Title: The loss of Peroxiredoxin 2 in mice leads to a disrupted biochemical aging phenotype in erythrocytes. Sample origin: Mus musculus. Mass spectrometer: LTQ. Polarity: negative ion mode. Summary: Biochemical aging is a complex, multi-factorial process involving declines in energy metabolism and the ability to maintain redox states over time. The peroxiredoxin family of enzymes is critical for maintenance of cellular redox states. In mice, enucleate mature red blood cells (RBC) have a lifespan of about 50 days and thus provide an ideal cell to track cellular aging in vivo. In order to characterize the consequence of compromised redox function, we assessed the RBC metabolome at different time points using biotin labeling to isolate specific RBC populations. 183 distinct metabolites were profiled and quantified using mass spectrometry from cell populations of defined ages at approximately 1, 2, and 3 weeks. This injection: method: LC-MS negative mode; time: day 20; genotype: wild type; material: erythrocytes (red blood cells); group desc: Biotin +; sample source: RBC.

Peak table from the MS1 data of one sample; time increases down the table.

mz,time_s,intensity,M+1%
210.1,241,1.3e3,-
480.1,241,1.2e3,-
348.8,241,1.1e3,-
358.2,241,9.2e2,-
259.0,242,2.0e3,-
407.8,242,1.2e3,-
236.3,242,1.1e3,-
331.6,242,9.5e2,-
313.2,242,9.1e3,-
216.2,242,1.2e3,-
637.0,242,1.1e3,-
477.1,242,9.8e2,-
462.4,242,9.2e2,-
312.6,243,5.1e3,-
284.3,243,3.1e3,-
252.2,243,2.2e3,-
398.5,243,1.9e3,-
448.4,243,1.5e3,-
502.5,243,1.5e3,-
670.7,243,1.3e3,-
459.6,243,9.4e2,-
215.2,243,3.5e3,-
285.3,243,2.4e3,-
247.0,243,2.3e3,-
428.0,243,2.2e3,31
191.2,243,2.0e3,-
264.3,243,1.6e3,-
478.3,243,1.5e3,-
524.6,243,1.4e3,-
511.3,243,1.4e3,-
446.8,243,1.3e3,-
713.4,243,1.3e3,-
296.4,243,1.2e3,-
646.2,243,1.2e3,-
238.1,243,1.1e3,-
657.5,243,1.0e3,-
437.7,243,1.0e3,-
614.0,243,9.9e2,-
389.8,243,9.6e2,-
582.8,243,9.4e2,-
314.9,243,1.1e4,-
253.2,243,7.2e3,-
232.1,243,2.2e3,-
610.0,243,1.9e3,-
234.2,243,1.9e3,-
394.7,243,1.8e3,-
294.3,243,1.7e3,-
638.4,243,1.6e3,51
716.0,243,1.5e3,-
555.1,243,1.4e3,-
342.7,243,1.4e3,-
499.3,243,1.3e3,-
376.3,243,1.3e3,-
305.1,243,1.2e3,-
714.2,243,1.2e3,-
731.8,243,1.1e3,-
411.5,243,1.1e3,-
465.6,243,1.0e3,-
602.2,243,1.0e3,-
274.0,243,9.8e2,-
597.1,243,9.3e2,-
824.6,243,9.0e2,-
287.9,243,8.9e2,-
219.1,244,9.5e3,-
587.7,244,7.5e3,51
316.1,244,7.5e3,-
203.1,244,6.5e3,-
218.1,244,4.4e3,-
178.1,244,3.9e3,-
524.1,244,3.0e3,-
216.7,244,3.0e3,-
374.5,244,2.9e3,-
396.3,244,2.3e3,32
562.6,244,2.3e3,21
310.5,244,2.2e3,-
308.8,244,2.2e3,-
262.3,244,2.0e3,-
346.0,244,1.8e3,-
279.4,244,1.7e3,-
816.5,244,1.7e3,-
446.0,244,1.7e3,-
611.1,244,1.7e3,-
442.4,244,1.7e3,-
846.0,244,1.6e3,-
715.1,244,1.6e3,-
337.5,244,1.6e3,-
512.1,244,1.5e3,-
434.7,244,1.4e3,-
575.3,244,1.4e3,-
481.4,244,1.4e3,-
306.2,244,1.4e3,-
402.7,244,1.3e3,-
307.2,244,1.3e3,-
540.3,244,1.2e3,-
467.3,244,1.2e3,-
689.4,244,1.1e3,-
470.6,244,1.1e3,-
455.6,244,1.1e3,-
652.9,244,1.1e3,-
302.5,244,1.1e3,-
